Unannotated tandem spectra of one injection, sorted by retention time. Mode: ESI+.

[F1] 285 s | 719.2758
184.0733 146
325.0870 6
367.0968 5
451.1560 8
603.2020 5
621.3157 8
643.2936 10
659.2546 34
677.2607 14
701.5617 14
719.2775 999

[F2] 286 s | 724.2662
102.1282 108
103.1315 37
184.0730 91
510.1881 29
511.1926 24
566.2475 25
567.2515 36
621.3066 52
622.3115 179
623.3162 528
667.2013 34
683.2313 999
724.2570 300

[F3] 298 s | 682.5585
264.2685 110
454.1266 21
502.4978 42
504.5145 23
509.1844 61
510.1891 145
520.5085 23
565.2473 53
566.2510 195
621.3096 98
622.3131 999
682.5609 527

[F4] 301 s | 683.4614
59.0620 91
264.2690 22
265.2704 32
336.1861 34
455.1293 31
494.3896 26
500.4469 62
510.1832 57
511.1924 93
563.3007 32
566.2571 33
567.2543 115
610.2849 30
621.3127 33
622.3151 69
623.3168 625
623.4397 143
624.4341 95
643.2927 111
643.3381 21
681.3069 34
683.4609 999

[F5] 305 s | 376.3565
98.9753 18
131.0860 20
256.9654 201
256.9823 42
274.9785 149
376.3539 999

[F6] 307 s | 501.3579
59.0625 85
119.0916 77
133.0621 73
367.2908 121
483.3786 35
501.3590 999

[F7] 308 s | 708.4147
88.0783 6
88.1129 161
146.9805 17
184.0729 10
474.4659 29
492.4722 11
512.8180 7
514.4579 300
638.4516 148
697.5153 16
706.1821 7
708.4153 999

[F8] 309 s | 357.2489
67.0541 18
79.0567 15
104.1091 17
118.9212 34
121.0995 19
136.9290 30
154.9380 14
162.9458 295
166.0633 22
180.9577 38
184.0780 23
222.0176 29
234.8904 35
236.2366 120
240.0302 34
264.2704 108
294.2111 19
340.3558 428
341.0937 47
348.2432 220
348.7430 63
357.2500 999

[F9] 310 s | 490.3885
83.0859 106
100.1114 999
103.0369 34
149.0236 61
472.3798 36
490.3941 706

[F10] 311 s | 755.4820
184.0719 23
514.4597 122
572.4990 34
638.4495 306
697.5239 713
755.4829 999

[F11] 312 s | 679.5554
59.0627 77
184.0731 297
185.0764 222
186.0790 254
187.0799 63
188.0812 14
623.3837 26
677.2919 20
679.5548 999

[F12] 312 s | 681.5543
280.2631 9
468.4773 20
474.4675 18
492.4748 15
498.4843 196
509.1834 18
565.2496 14
621.3118 73
622.4794 356
679.3510 8
679.3967 8
681.5536 999

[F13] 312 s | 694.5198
236.2381 7
252.2322 12
280.2649 26
346.0140 8
419.2406 9
448.7815 23
474.4654 72
475.4706 18
492.4774 86
493.4867 19
498.4858 16
579.5392 15
622.4780 8
624.4123 15
628.3958 26
654.4153 40
662.4747 7
664.9811 60
665.4824 45
692.7676 6
692.8005 7
694.5168 999

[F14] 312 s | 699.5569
146.9811 27
514.4604 87
515.4641 183
516.4659 577
639.4554 185
640.4594 999

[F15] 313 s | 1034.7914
514.4591 32
638.4507 196
639.4573 49
643.3013 25
644.2941 39
697.5243 999
698.5258 223
1034.7941 384

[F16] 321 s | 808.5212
184.0728 187
185.0754 17
540.4752 87
625.5175 22
652.4468 19
663.4844 15
664.4683 204
723.5406 563
726.5556 27
746.5278 24
749.5052 51
762.5483 18
790.5901 22
808.5226 999

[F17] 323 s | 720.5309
86.0969 6
184.0727 38
262.2510 11
280.2635 13
370.2554 5
461.7880 23
462.2937 11
500.4815 118
501.4884 20
518.4915 107
519.4954 16
524.5054 13
621.3468 72
636.4025 14
650.4218 8
654.4092 8
680.4324 44
690.9962 83
691.4960 39
718.1839 7
718.2391 11
720.5339 999

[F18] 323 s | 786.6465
71.0748 12
86.0973 190
184.0725 348
198.0890 87
219.1735 52
350.1696 135
568.3430 59
653.4428 19
701.5403 10
715.5508 14
715.5774 67
723.5329 55
727.4865 10
728.5261 21
768.5007 16
769.5483 28
784.0852 43
784.6241 14
786.6463 999

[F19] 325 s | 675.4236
184.0728 314
657.5326 7
675.4242 999

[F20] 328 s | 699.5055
146.9818 31
184.0727 20
494.4940 37
516.4753 481
639.4636 23
640.4676 999

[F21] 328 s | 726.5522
86.0972 18
146.9820 101
184.0727 48
521.4602 150
540.4797 115
541.4794 41
542.4867 48
543.4406 384
543.4888 136
664.4733 42
666.4756 58
667.4329 475
667.4782 220
724.1759 21
726.5518 999

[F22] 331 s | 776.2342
146.9819 39
184.0728 999
185.0764 216
186.0777 88
223.0633 64
266.9980 46
281.0507 137
297.0819 51
299.0631 40
341.0180 119
355.0696 375
371.1010 408
429.0886 227
445.1198 199
503.1081 166
519.1391 60
571.4709 61
593.4537 440
717.4457 429
741.1951 144
776.2320 900

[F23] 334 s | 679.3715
59.0622 132
59.0714 32
184.0725 435
185.0765 86
186.0753 15
538.5203 26
679.3619 999

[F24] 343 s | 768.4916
86.0961 6
146.9811 9
162.9548 33
184.0729 178
185.0765 7
547.4712 29
569.4548 50
585.4299 13
693.4478 20
709.4208 251
709.4929 12
752.5205 19
760.5458 6
766.0202 6
768.4937 999

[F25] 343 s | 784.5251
184.0730 391
185.0763 39
186.0771 23
203.1446 21
219.1740 999
601.4818 197
724.5352 22
725.4352 21
725.4728 131

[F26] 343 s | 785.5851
86.0992 8
146.9806 18
184.0730 168
185.0746 29
186.0749 9
219.1743 348
220.1769 139
580.4985 12
601.4808 19
602.4819 111
602.5251 16
644.4857 13
666.4734 19
725.5605 29
726.4716 95
727.5773 25
767.6147 7
785.5829 999

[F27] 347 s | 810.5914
184.0723 129
185.0757 5
524.3145 6
542.4862 6
547.4768 5
569.4554 12
625.5118 7
627.4918 13
627.5245 9
652.4489 5
666.4846 19
693.4428 9
725.5565 67
751.4913 29
752.5179 50
792.5970 10
807.9944 12
810.5876 999

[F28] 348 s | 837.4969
184.0740 64
185.0798 15
516.3044 12
573.4758 13
577.5192 33
596.4725 27
601.5208 13
648.5062 17
652.5421 108
653.5188 14
654.5169 78
654.5791 40
693.4443 35
720.4653 22
752.5088 12
752.5309 95
777.4987 63
778.5158 46
778.5449 15
778.5758 56
779.5416 258
837.5017 999

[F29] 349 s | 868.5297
86.1003 7
162.9543 7
184.0728 31
242.0804 9
670.4944 14
685.4510 18
685.5168 70
781.5701 16
802.5335 7
808.5506 11
808.5732 18
809.4516 227
809.5080 54
810.5829 7
816.2411 7
851.5100 9
868.5255 999

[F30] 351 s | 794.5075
184.0721 999
185.0760 222
186.0769 70
726.5522 34
735.4382 115
791.9929 37
792.5533 35
794.5106 606

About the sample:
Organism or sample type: Homo sapiens
Study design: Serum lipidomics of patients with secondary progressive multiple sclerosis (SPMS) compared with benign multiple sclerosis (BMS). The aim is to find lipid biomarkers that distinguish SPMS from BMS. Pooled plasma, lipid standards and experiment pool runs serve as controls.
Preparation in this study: Serum lipid extraction.
Clinical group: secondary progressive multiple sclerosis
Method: LC-QTOF positive mode
Material: serum
Project: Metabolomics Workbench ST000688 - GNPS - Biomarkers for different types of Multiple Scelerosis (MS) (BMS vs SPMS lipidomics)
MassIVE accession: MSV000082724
